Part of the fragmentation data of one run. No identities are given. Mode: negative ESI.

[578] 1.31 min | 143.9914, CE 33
#MZ	I
61.9883	100.0

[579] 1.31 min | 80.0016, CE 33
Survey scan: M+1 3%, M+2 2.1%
#MZ	I
80.0016	100.0
66.0927	1.4

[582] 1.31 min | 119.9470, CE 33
#MZ	I
61.9884	100.0
93.0207	88.4
119.9472	20.9
79.9574	12.3
66.0098	11.5

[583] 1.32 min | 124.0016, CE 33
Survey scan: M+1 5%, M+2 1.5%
#MZ	I
124.0033	100.0
79.9575	51.0
59.0139	35.4

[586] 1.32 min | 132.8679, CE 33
#MZ	I
132.8679	100.0
65.0143	2.7

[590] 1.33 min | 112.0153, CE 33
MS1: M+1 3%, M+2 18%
#MZ	I
112.0152	100.0
68.9958	28.3

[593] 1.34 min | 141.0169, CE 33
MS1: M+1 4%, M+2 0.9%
#MZ	I
59.0138	100.0
141.0170	9.3

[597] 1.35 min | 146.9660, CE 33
#MZ	I
61.9884	100.0
146.9660	12.0

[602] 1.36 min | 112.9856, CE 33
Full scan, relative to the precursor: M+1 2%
#MZ	I
68.9958	100.0
112.9856	30.0

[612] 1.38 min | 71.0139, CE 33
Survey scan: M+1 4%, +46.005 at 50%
#MZ	I
71.0139	100.0
65.0079	2.4

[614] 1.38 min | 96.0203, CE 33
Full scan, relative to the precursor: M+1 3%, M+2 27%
#MZ	I
96.0203	100.0
88.2519	1.2
56.7762	1.1
90.4694	1.1

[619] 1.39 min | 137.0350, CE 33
#MZ	I
93.0346	100.0

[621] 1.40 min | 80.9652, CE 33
#MZ	I
80.9651	100.0
80.9168	99.8

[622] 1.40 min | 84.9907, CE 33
#MZ	I
84.9907	100.0
57.9935	7.7

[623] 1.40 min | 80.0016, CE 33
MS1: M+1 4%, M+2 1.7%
#MZ	I
80.0015	100.0
60.8505	1.4

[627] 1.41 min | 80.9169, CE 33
#MZ	I
80.9168	100.0
67.9381	2.2

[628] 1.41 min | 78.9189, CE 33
#MZ	I
78.9188	100.0
50.3326	2.0

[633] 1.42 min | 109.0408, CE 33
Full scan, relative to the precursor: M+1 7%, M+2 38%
#MZ	I
109.0407	100.0
66.0098	56.8
81.0459	26.5
95.0294	21.5
69.0617	19.3

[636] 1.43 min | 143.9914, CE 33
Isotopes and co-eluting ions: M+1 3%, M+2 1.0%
#MZ	I
61.9883	100.0

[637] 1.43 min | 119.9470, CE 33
#MZ	I
61.9883	100.0
93.0206	46.5
119.9469	20.1
66.0097	6.4
79.9573	3.8

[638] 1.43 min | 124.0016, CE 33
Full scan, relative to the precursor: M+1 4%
#MZ	I
124.0028	100.0
59.0139	36.0
99.9454	20.7

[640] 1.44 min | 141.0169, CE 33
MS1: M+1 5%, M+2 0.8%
#MZ	I
59.0139	100.0
141.0171	10.2

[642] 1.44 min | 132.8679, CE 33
#MZ	I
132.8680	100.0
59.0138	12.7
73.0296	8.1
93.0211	2.5
95.8928	2.2

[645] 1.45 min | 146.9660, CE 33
#MZ	I
61.9883	100.0
146.9659	12.1

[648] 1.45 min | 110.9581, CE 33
#MZ	I
79.9574	100.0
95.9522	20.1
95.9345	17.7
80.9652	12.3

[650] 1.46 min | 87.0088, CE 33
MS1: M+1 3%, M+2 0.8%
#MZ	I
87.0088	100.0
59.0139	10.2

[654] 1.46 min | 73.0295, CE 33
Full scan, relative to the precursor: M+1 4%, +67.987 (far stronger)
#MZ	I
73.0295	100.0
72.9931	17.5

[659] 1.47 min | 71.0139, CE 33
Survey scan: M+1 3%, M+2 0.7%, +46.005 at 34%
#MZ	I
71.0140	100.0
71.0253	24.0

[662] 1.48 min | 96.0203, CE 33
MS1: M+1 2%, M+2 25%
#MZ	I
96.0203	100.0
69.0346	1.3
69.0094	1.0
91.0210	0.9
86.9695	0.9

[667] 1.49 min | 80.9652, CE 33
#MZ	I
80.9652	100.0
73.4894	5.7
68.8020	4.6

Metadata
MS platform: Thermo Orbitrap Exploris 120
Preparation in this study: 25 mg colon homogenized in cold 80% methanol, dried, reconstituted; HILIC (BEH Amide) LC on Orbitrap Exploris 120, negative ESI, m/z 70-1050; pooled QC injected every 10 runs.
Run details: run type: pooled QC; chromatography: HILIC; ACQUITY UPLC BEH Amide (150 x 2.1 mm, 1.7 μm); material: Colon
Study: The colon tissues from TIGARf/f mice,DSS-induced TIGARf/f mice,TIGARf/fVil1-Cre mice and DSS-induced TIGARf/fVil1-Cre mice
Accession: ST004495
